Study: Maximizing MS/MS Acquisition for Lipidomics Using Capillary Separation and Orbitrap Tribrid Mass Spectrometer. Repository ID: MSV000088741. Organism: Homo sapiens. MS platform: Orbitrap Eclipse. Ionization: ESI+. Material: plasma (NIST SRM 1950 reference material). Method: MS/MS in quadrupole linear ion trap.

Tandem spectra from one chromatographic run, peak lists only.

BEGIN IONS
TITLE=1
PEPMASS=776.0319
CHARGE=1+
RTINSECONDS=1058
254.1190 15
281.0680 12
386.0171 21
426.7930 23
427.7470 18
442.4650 17
442.8610 13
468.9410 31
484.9180 18
510.7340 18
512.0231 100
514.9081 21
515.8670 31
516.8151 17
527.1780 22
544.0721 21
553.9750 22
579.8420 63
597.8110 16
607.0240 25
646.3780 17
717.0350 39
END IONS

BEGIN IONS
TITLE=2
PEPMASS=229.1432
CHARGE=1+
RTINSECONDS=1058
42.9260 6
55.0431 20
56.9300 12
66.9601 13
68.9431 22
70.9631 7
81.0840 5
83.0020 12
87.9920 11
95.0570 19
96.0260 5
97.1081 7
100.0421 100
105.1190 7
108.0570 24
114.0841 15
115.0950 12
123.0590 7
145.0570 6
151.0461 7
173.0950 5
211.2561 5
END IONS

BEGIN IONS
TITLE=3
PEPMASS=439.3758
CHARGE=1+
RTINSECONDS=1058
67.0311 7
70.9531 5
80.9560 11
83.0561 6
89.0801 4
95.0640 25
97.0760 8
107.0450 4
109.0800 12
121.1600 7
123.1130 5
125.1400 5
133.0011 6
135.1470 6
254.2751 9
272.2550 14
346.3460 28
379.2880 31
383.2050 5
403.3560 10
404.4091 100
421.3430 10
END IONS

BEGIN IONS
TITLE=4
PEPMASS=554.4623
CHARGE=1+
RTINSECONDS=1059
81.0891 10
89.0411 36
102.1290 9
123.1510 36
133.0480 26
177.1200 12
202.1080 24
283.2900 14
284.2430 20
285.2491 11
327.2000 13
340.3420 78
341.2640 32
353.1060 10
354.9800 10
453.7720 18
454.3810 100
467.4201 8
485.3130 17
486.3410 13
501.4401 9
537.5261 11
END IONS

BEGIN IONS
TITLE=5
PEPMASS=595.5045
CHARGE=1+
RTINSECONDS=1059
81.0990 10
95.0190 12
121.0820 7
149.0570 11
175.0720 11
184.0650 14
184.8670 6
209.0780 12
210.2140 100
226.0990 17
227.1690 22
340.1360 9
409.0390 8
418.3661 7
419.3860 11
420.3641 6
437.2950 12
447.4260 9
449.2331 15
463.2730 10
559.5201 8
577.4090 11
END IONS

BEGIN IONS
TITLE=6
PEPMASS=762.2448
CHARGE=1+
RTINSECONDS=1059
81.0801 7
83.0981 4
95.0850 11
109.1350 6
112.1340 10
121.1571 4
123.1170 4
126.1230 12
135.1021 4
140.1420 12
149.0950 4
154.0730 14
168.1091 11
182.1640 9
196.1700 4
205.1330 3
221.1970 3
238.2370 100
240.1770 42
248.1351 24
266.1220 20
284.2160 79
END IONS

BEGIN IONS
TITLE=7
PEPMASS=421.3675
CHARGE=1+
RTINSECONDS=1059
56.9590 5
70.9790 3
81.0450 5
85.0880 7
95.0920 8
97.0690 3
109.1080 7
111.0310 4
121.0791 3
123.0850 6
135.0430 6
149.0391 3
151.0310 5
165.0650 5
171.0450 12
172.0771 10
309.0851 4
347.2640 3
361.2720 6
365.1560 6
403.3231 26
421.3650 100
END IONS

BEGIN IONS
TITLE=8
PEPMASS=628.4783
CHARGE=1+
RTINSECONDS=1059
89.0321 6
102.1300 3
123.0670 12
133.0030 9
177.0840 2
189.1091 2
221.2310 2
223.0070 3
225.0181 3
227.0401 2
228.0590 2
240.9801 3
283.2820 9
298.9321 4
300.1100 4
313.2801 2
340.2881 100
354.8960 5
366.3111 3
415.2590 2
526.3010 2
544.2870 9
END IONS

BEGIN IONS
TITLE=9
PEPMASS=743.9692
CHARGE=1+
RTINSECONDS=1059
67.0130 6
69.0020 5
81.0471 9
83.0790 7
95.1140 15
98.0480 12
121.1141 8
126.0490 14
135.1230 5
140.0800 18
154.1030 20
168.1760 16
182.0930 12
238.2290 100
240.1890 19
248.1261 19
266.2050 22
284.2921 32
412.7520 5
511.8930 6
538.9770 9
620.9310 9
END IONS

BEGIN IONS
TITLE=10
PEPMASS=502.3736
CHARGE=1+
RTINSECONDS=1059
74.0760 9
88.0700 100
88.9840 18
119.1020 22
133.0741 20
155.0161 8
158.9771 25
165.0020 10
291.2680 12
308.3410 19
308.6880 8
313.1860 13
327.3070 18
341.1151 9
355.2971 21
359.2950 11
361.3390 13
382.3260 15
443.3520 8
459.2520 9
467.3680 11
485.3221 9
END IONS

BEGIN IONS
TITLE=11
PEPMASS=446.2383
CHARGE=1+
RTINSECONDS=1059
71.0430 15
73.0050 25
81.0120 11
99.1131 100
102.1100 20
119.1110 21
122.9910 16
149.0661 23
167.0190 15
184.0570 17
186.1140 13
203.1970 37
204.1320 36
205.1480 19
225.0151 12
313.2401 27
334.8690 25
335.3140 14
342.0230 14
358.9370 28
359.9520 70
411.3860 45
END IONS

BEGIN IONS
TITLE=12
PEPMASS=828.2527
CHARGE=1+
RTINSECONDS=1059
124.8810 12
161.1670 9
183.9790 55
332.1481 11
405.1430 9
465.2540 16
569.7631 9
612.3450 9
624.1720 10
628.1460 9
645.3420 18
668.2850 17
726.1360 46
739.9830 17
740.3051 100
754.3041 82
754.7970 8
768.3021 28
769.3171 11
782.2170 12
810.1660 11
810.4890 14
END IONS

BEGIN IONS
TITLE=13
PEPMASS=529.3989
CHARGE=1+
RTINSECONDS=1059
86.0930 5
104.1171 78
184.0520 100
258.0561 2
346.3600 4
511.5000 20
END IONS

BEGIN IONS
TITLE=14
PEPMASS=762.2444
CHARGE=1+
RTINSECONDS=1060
81.0741 9
95.0110 13
98.0990 14
112.0571 12
126.1561 14
140.0990 13
154.0560 13
155.0770 8
168.1950 12
169.1120 8
182.1240 9
183.1270 6
238.2750 71
239.2580 100
240.1911 30
241.2531 42
248.2471 13
249.1900 19
266.1310 13
267.2390 17
284.2650 47
285.1790 79
END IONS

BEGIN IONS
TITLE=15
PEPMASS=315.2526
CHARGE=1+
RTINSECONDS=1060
54.9071 12
57.0140 14
71.0580 8
81.0270 11
91.1180 8
95.1111 8
97.1121 9
109.1021 16
117.0601 9
121.1080 18
131.1451 8
133.1210 30
139.1131 26
149.0551 9
159.0650 100
173.0930 50
185.0331 22
203.0661 23
226.1010 8
241.1730 9
253.2381 17
255.1610 23
END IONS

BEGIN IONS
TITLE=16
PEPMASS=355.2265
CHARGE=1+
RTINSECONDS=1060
56.9751 23
69.0151 4
71.0780 9
73.0230 40
83.0190 4
85.0650 4
91.0321 43
95.0871 12
97.0630 4
109.0350 6
111.0620 4
123.0321 4
137.1730 4
149.1190 4
249.3010 6
267.2390 6
268.7230 6
269.0840 6
284.3040 4
284.9561 64
299.1820 100
337.1040 7
END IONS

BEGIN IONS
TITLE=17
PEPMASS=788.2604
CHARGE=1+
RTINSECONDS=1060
81.1051 27
95.0931 28
97.0800 23
109.0710 19
126.0760 17
133.0470 19
154.1020 16
184.0990 92
222.1211 16
224.2471 27
238.1871 35
240.2011 32
266.1500 42
270.0250 20
280.3181 100
282.2510 30
284.2680 46
292.2530 29
306.3071 29
310.2350 31
324.2841 55
490.2070 15
END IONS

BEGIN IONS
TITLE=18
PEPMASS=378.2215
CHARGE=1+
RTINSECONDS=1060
57.0390 2
105.0640 100
196.1351 6
273.1090 2
274.2420 16
322.0100 4
336.2030 5
360.0920 3
END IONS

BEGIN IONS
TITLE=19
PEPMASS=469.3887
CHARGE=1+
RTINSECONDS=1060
62.0171 6
85.0681 3
123.1220 3
311.3440 9
312.3510 22
328.3590 6
329.4081 15
368.3470 27
369.3680 100
413.3621 5
END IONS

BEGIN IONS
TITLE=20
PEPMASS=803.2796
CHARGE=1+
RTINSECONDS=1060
70.9240 2
81.0780 3
85.1200 2
95.1110 4
98.9710 2
110.1120 2
151.1470 7
152.0420 4
153.0610 2
184.0261 4
197.1250 3
246.1620 3
263.2500 6
264.2760 6
280.3140 58
281.2560 100
306.2501 18
307.2310 34
324.2750 2
325.2380 5
785.3881 9
END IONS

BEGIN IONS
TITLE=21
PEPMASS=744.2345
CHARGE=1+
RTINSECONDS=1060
67.0141 4
81.0021 10
83.0070 7
95.1151 17
98.0741 14
109.1001 9
112.1390 14
121.0971 6
126.1050 16
140.1111 22
149.1310 5
154.0810 17
168.1351 15
182.1391 13
184.0880 10
196.1840 5
221.2500 6
238.2290 100
240.1900 19
248.1550 20
266.1941 21
284.2241 39
END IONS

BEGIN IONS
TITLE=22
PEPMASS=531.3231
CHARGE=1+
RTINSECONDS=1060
104.0881 11
105.1210 4
119.0890 7
183.9861 11
185.0011 4
186.0300 3
309.1501 14
345.0450 2
401.1560 3
419.2090 7
441.3540 8
443.2111 5
472.3420 6
475.3000 100
513.4780 5
END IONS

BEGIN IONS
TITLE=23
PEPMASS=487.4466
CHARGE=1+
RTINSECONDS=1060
56.9160 3
61.9670 3
74.9591 3
98.1021 3
102.0750 8
131.0370 4
146.9270 5
156.1241 11
174.0510 100
315.3140 4
339.2111 5
341.3410 4
346.3680 52
354.3660 27
375.1060 3
431.4220 5
469.4510 7
END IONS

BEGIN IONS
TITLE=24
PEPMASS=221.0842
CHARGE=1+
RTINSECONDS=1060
54.8950 4
56.9660 7
69.0840 7
72.9550 17
74.0940 3
75.0920 5
81.1000 4
83.0061 5
91.0571 15
92.9580 10
95.0531 6
107.0660 6
109.0190 4
121.0160 8
135.0760 5
145.0561 3
149.0650 100
163.1651 5
167.0630 4
177.0150 9
181.0950 4
208.9970 13
END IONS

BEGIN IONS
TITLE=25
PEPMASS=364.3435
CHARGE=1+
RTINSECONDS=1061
150.1860 14
158.1850 9
163.2130 8
254.2800 100
271.3020 16
272.2851 73
345.3280 9
346.3450 51
END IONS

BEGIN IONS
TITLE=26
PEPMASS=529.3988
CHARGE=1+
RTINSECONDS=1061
74.0620 3
86.0751 8
88.0590 3
102.0720 3
105.1391 22
184.0260 100
185.0410 30
347.3260 3
471.2981 39
512.4260 23
END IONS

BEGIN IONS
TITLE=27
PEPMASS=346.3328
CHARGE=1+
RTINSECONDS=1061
54.9870 10
57.0751 28
57.9991 12
67.0141 17
69.0151 23
70.0070 12
71.0911 20
72.0820 15
80.9970 25
83.0590 29
84.0780 15
93.0741 11
95.0880 27
96.1240 17
98.1111 15
109.1420 12
110.1431 10
121.1441 18
135.0720 17
252.2021 14
270.3130 24
344.3030 100
END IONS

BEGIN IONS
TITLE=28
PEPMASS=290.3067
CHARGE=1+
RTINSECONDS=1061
55.9571 54
56.9590 71
57.9821 92
59.0201 83
60.0131 83
61.0241 55
69.0060 71
70.0721 100
71.0660 91
72.0891 84
73.0470 68
74.0080 71
75.1031 55
83.1030 84
84.1100 92
86.1121 53
95.0821 61
96.0260 56
97.0480 85
98.1130 91
122.1150 55
254.2690 54
END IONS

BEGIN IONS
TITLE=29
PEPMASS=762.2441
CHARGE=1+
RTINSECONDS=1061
105.1281 20
112.1520 20
113.1000 23
119.0681 22
126.0620 17
131.0441 18
133.0941 24
145.1570 14
159.0710 20
168.9810 14
183.9120 30
238.1750 74
239.2520 100
239.9250 18
241.1871 34
242.2360 34
260.1140 14
267.1810 18
284.1771 35
285.2350 58
286.1080 35
746.2681 22
END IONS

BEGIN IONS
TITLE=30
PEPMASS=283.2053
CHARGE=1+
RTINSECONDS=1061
54.9680 16
56.9921 13
69.0390 12
71.0520 7
81.0800 5
83.0291 10
85.1200 4
88.0520 41
95.1251 6
97.0591 11
107.0370 4
111.1411 6
121.1251 9
133.1300 3
135.1780 5
142.0630 100
147.0650 5
149.0970 3
163.0870 3
175.0780 4
248.2160 3
265.1771 3
END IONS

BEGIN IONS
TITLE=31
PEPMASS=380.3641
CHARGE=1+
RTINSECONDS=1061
66.9881 6
81.1081 14
83.0471 13
89.0751 6
95.0270 15
97.1050 17
98.0690 6
107.0960 9
111.0810 13
121.1320 40
123.1051 7
135.1000 33
137.1260 6
149.0670 15
157.0741 7
163.1690 6
252.2440 6
253.2490 68
324.2420 6
344.2671 7
345.3481 100
365.3300 8
END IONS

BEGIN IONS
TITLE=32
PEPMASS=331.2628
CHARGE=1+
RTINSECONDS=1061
54.9410 15
56.9571 84
67.0070 15
69.0400 24
71.0611 65
81.0711 38
83.0431 25
85.1100 36
95.0441 55
97.1330 39
99.0141 66
111.1290 20
121.0790 11
123.0760 15
133.0941 9
139.0811 14
157.0810 15
228.9460 11
271.0360 18
275.1241 28
313.2600 53
331.2581 100
END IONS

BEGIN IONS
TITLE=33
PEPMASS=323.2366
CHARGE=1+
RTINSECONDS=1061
56.9691 8
68.9600 2
83.1120 3
95.0380 4
109.0191 2
121.0960 2
123.1570 3
133.0611 37
161.0280 35
211.1750 5
217.1810 12
267.1940 100
305.2650 4
END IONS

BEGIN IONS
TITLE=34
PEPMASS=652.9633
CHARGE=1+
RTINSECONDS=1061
197.2100 11
356.8290 17
384.7360 35
399.9850 31
400.7101 18
426.8521 56
427.3050 10
441.8280 11
468.8420 100
470.1221 9
483.7090 32
484.6900 10
485.2191 76
510.9440 53
514.7250 10
526.0350 48
552.8260 71
553.1960 45
557.8120 10
585.0200 44
593.5031 27
635.0590 14
END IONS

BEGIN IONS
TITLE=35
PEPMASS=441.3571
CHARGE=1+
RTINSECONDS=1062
56.9530 6
69.0701 2
81.0630 2
83.0920 3
95.1080 4
97.0940 2
99.0421 13
109.0900 2
111.0600 3
139.0510 2
159.0081 7
203.1270 7
265.2531 4
329.0960 3
339.2450 3
341.2700 3
352.1541 4
381.3621 7
385.2791 100
441.3590 50
END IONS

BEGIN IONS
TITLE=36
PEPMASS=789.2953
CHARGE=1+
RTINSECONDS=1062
68.9670 39
81.0780 22
86.0731 89
87.0550 18
88.9810 28
97.0980 39
98.0010 19
100.0951 18
109.0620 34
123.1630 24
133.0630 24
184.1181 100
184.9720 39
266.2801 22
267.2290 35
280.1971 27
292.3411 28
293.1901 23
311.2681 76
490.0860 18
729.3011 21
771.1370 20
END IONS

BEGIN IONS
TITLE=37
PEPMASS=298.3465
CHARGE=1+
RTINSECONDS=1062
42.9290 13
55.0090 10
56.9450 100
69.0401 5
71.0451 72
72.0230 5
73.0380 4
74.0180 4
82.9930 10
84.1051 5
85.0270 53
95.0690 6
99.0290 16
133.0611 5
181.9671 4
210.1240 6
226.1040 11
227.0970 7
228.0101 10
268.0810 5
282.0780 14
283.9940 26
END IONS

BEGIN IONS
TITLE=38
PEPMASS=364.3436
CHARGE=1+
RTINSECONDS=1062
57.0561 13
60.0840 9
67.0171 20
68.0731 10
84.1100 16
93.1131 14
96.1141 25
98.1320 26
108.1490 14
109.1210 15
113.1360 10
135.1111 39
136.1301 47
137.1440 14
149.0970 18
150.0860 24
151.0721 11
255.2760 100
272.3260 26
273.3130 71
346.3750 13
347.4140 74
END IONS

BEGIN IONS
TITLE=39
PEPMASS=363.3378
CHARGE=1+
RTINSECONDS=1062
57.0381 63
67.0660 21
69.0471 18
82.0691 15
83.1171 26
93.0640 16
95.1190 35
96.1320 19
97.1281 45
99.1100 17
107.1190 23
109.1291 19
122.1421 18
123.0971 16
135.1550 62
136.1250 22
149.0381 68
252.2450 21
253.2640 100
270.3130 25
271.3380 83
345.2990 78
END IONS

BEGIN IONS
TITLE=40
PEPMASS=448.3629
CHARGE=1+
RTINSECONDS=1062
171.1431 95
172.1301 67
199.1700 100
200.1550 96
337.2310 2
END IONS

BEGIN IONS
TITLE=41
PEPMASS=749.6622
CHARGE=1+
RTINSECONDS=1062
184.0830 39
185.2190 3
334.2520 5
346.3961 3
353.1930 8
386.3190 65
387.2671 100
387.7200 4
388.3420 52
395.3591 6
406.2500 4
412.3770 5
413.6710 4
445.4780 12
480.2020 3
486.3741 4
487.2760 4
633.4911 4
691.3130 5
691.6890 6
716.6830 6
733.5130 4
END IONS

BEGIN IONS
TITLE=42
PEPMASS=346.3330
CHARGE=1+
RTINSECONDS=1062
54.9270 31
56.9131 89
66.9700 54
69.0800 58
70.0240 36
71.0190 62
74.0770 31
81.0390 65
82.0331 33
83.0480 62
84.9920 51
95.0950 78
97.1350 68
98.0830 46
99.0640 89
109.1031 46
112.9161 31
121.0190 42
122.1100 40
184.1580 33
239.2621 39
313.3360 100
END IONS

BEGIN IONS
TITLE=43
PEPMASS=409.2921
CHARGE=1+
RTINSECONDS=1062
56.9540 100
66.9761 12
70.9921 35
81.0061 10
83.0940 10
85.1010 15
95.0430 12
97.1121 6
98.9631 15
123.1020 9
135.1520 5
151.0650 5
158.9740 6
174.8870 22
299.2220 6
327.1700 21
351.2711 6
355.2371 46
367.1390 7
369.1600 10
383.2020 9
393.2300 7
END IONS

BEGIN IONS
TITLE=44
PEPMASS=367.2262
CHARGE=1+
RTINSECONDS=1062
56.9991 20
58.9760 7
67.0340 6
69.0581 11
71.0600 6
81.1070 12
83.0981 12
85.0701 7
95.1171 12
109.1440 9
111.1520 7
121.0660 9
123.1580 7
135.0620 8
196.9980 100
199.0330 7
244.0720 16
255.1971 23
273.2540 6
311.2111 48
339.2250 9
349.2661 22
END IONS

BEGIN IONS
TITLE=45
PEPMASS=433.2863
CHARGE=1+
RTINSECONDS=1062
56.9621 5
71.0301 8
85.0731 5
119.1460 19
120.0660 12
123.1140 2
135.0701 7
136.1330 4
141.1680 4
148.9610 8
171.1691 10
172.0831 7
173.0740 5
199.1600 9
200.2010 10
201.1631 8
264.9711 3
283.2350 5
321.1711 20
376.7791 2
377.2711 100
415.3940 4
END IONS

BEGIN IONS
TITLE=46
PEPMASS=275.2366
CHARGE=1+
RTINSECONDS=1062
71.0510 5
81.1001 5
83.0790 5
96.0881 6
99.0291 26
108.0020 5
108.8881 8
110.0690 10
111.0490 50
123.0350 100
124.1271 71
135.1130 15
137.0320 5
138.0241 5
148.1620 5
148.9770 9
149.9910 8
164.9760 5
166.0880 7
220.1730 9
234.1040 5
258.0330 10
END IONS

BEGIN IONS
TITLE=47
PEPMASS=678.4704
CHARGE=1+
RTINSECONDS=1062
86.0981 3
184.0201 100
185.0401 19
END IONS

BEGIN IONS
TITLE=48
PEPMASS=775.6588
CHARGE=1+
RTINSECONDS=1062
184.0260 4
384.4651 2
386.4280 19
387.3590 2
412.4230 24
441.8010 3
468.8710 4
510.8370 4
514.8260 2
578.8771 3
716.0891 4
757.6870 100
END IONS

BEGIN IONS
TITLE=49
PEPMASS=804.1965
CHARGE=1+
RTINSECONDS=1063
70.9280 8
81.0640 16
83.0370 17
95.0820 54
97.1080 9
109.0660 38
123.1460 11
126.0290 8
127.0710 12
165.0990 15
182.2270 8
184.1720 16
212.2480 16
226.1890 62
264.2080 9
265.3020 19
280.1930 15
281.2250 23
282.2731 40
290.2330 20
308.2621 100
490.0441 11
END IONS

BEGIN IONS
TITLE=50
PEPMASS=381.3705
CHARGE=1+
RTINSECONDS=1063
57.0390 25
69.0060 22
81.0900 34
82.9601 25
95.0390 39
97.1160 28
109.0911 29
121.0720 39
122.1080 24
135.1040 27
136.1340 26
137.1130 21
254.1651 24
255.2520 26
256.2650 46
272.2361 29
273.2400 45
274.2961 75
327.1990 60
347.3180 24
348.2810 100
365.3260 22
END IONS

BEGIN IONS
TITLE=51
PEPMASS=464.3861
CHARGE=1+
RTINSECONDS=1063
72.9720 4
86.1180 4
91.0721 4
95.0190 4
102.0230 7
107.9770 7
123.1550 4
125.0490 4
149.0110 5
169.0070 26
184.0461 43
223.0500 68
225.0680 16
226.9830 5
341.0050 5
342.9741 4
358.9980 24
360.9991 20
429.1700 21
431.1381 9
446.4380 4
464.3890 100
END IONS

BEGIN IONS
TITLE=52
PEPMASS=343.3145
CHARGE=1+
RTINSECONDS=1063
54.9590 36
56.9180 97
67.0160 37
69.0150 55
71.0950 59
72.9680 58
81.0871 62
83.0350 84
84.0390 37
85.0070 52
91.0021 63
95.0790 75
97.0560 55
101.0851 37
105.0770 44
109.0351 51
111.1230 40
121.1290 47
135.0090 52
163.0891 100
269.2340 55
325.2371 91
END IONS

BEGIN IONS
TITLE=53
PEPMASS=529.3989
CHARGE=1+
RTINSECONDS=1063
85.1141 2
86.0620 6
88.0350 93
102.1100 35
104.0581 79
111.0510 3
123.0570 4
125.0520 3
133.1111 3
184.0320 100
312.2170 6
312.7900 7
341.2341 3
345.3151 6
385.3380 11
387.3470 2
441.3190 29
457.3860 5
469.2151 3
475.3540 3
493.2780 4
510.4590 19
END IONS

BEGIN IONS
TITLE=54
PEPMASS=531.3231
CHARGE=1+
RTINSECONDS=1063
74.0930 8
85.0480 6
100.1340 6
102.0991 100
104.0571 15
106.1340 4
119.1360 11
120.0800 3
147.0371 3
158.9690 11
184.0080 10
186.1230 5
250.2221 3
395.3930 3
413.2801 4
442.2861 3
458.3611 4
472.4620 4
473.3451 25
476.3190 34
497.4040 5
514.3560 16
END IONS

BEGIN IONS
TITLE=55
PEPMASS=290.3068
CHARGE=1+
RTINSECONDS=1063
56.9540 100
58.9920 83
60.9420 51
68.9850 82
70.0881 45
70.9870 45
72.0151 60
73.1040 45
81.0720 84
83.0530 73
85.0390 66
93.0870 43
95.0611 100
97.1131 62
99.0950 54
101.1090 44
109.0580 86
111.0870 47
121.1300 89
137.1531 64
255.3021 84
273.1371 72
END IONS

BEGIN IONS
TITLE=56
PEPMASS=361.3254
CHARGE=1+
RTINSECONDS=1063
57.0590 47
69.0870 30
71.0080 24
81.0401 73
83.0350 34
95.0600 53
97.1100 66
109.0250 37
111.1250 33
121.1360 100
123.0940 26
129.0510 28
135.1241 64
149.0100 31
177.0910 23
215.0520 27
228.9801 59
251.2250 87
269.3101 89
305.1571 24
325.3500 21
343.2870 100
END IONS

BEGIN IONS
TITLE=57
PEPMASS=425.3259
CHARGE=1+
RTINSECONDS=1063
57.0661 38
66.9980 100
68.9730 16
71.0881 30
81.0301 18
83.0891 19
85.0500 55
95.1330 54
97.0331 14
99.0710 6
109.1490 21
111.1370 6
112.9680 37
123.0880 10
131.0880 6
137.0320 6
149.0580 5
203.1611 9
239.2560 14
313.2671 12
341.2130 8
369.2320 13
END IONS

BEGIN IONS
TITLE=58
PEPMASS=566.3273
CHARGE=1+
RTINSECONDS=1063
85.1050 7
106.9950 6
109.0731 8
133.0541 7
154.9981 7
182.9320 12
184.0680 11
187.1240 7
193.0190 29
201.0020 100
202.9721 9
207.0150 9
212.9821 79
234.9951 29
240.7710 7
252.9820 85
270.9760 93
314.2160 9
339.2860 26
507.3000 22
531.3420 18
548.4051 17
END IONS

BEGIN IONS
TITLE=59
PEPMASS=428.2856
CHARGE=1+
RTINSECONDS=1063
57.0020 14
57.9801 2
69.0060 3
71.0820 20
72.0930 6
81.0540 6
97.1001 5
111.1200 2
121.1510 14
122.1520 8
139.1181 35
140.1100 21
149.1140 2
157.0630 3
167.1590 3
174.9220 2
185.0811 27
186.0641 19
203.0480 100
204.0641 66
411.2370 2
END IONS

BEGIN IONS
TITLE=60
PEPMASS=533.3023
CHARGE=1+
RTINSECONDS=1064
102.1180 4
220.9980 3
225.1120 3
239.0430 4
263.0950 5
298.9800 3
309.0960 5
319.0880 3
365.1161 28
403.3020 3
421.2130 100
459.2191 3
477.2541 44
515.5060 4
END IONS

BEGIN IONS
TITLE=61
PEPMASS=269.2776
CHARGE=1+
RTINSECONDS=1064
54.9040 34
56.9650 14
69.0701 16
71.0151 8
81.0610 12
83.0520 16
95.0861 9
97.0751 12
99.0540 100
107.1180 5
109.1090 8
121.1100 7
123.1190 5
125.0900 6
135.1751 5
149.1590 5
157.0410 3
171.0960 5
185.0220 4
209.1010 4
213.1280 8
251.1590 7
END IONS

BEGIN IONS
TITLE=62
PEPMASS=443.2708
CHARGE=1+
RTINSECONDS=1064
69.0390 3
135.0721 4
149.0340 3
167.0220 2
203.0910 7
221.0970 5
239.1131 6
313.3070 3
331.1341 10
386.3130 16
387.2240 100
425.3850 3
END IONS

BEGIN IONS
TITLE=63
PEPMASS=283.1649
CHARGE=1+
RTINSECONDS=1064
55.0011 19
56.9681 21
67.0340 4
69.0911 16
71.0691 11
81.0701 9
83.0871 14
85.1001 7
88.0480 38
93.0771 5
95.1220 10
107.0510 5
109.0910 6
111.1080 7
121.1021 11
125.0670 4
135.1660 8
139.0580 4
142.0580 100
149.0780 7
163.1190 5
247.1210 4
END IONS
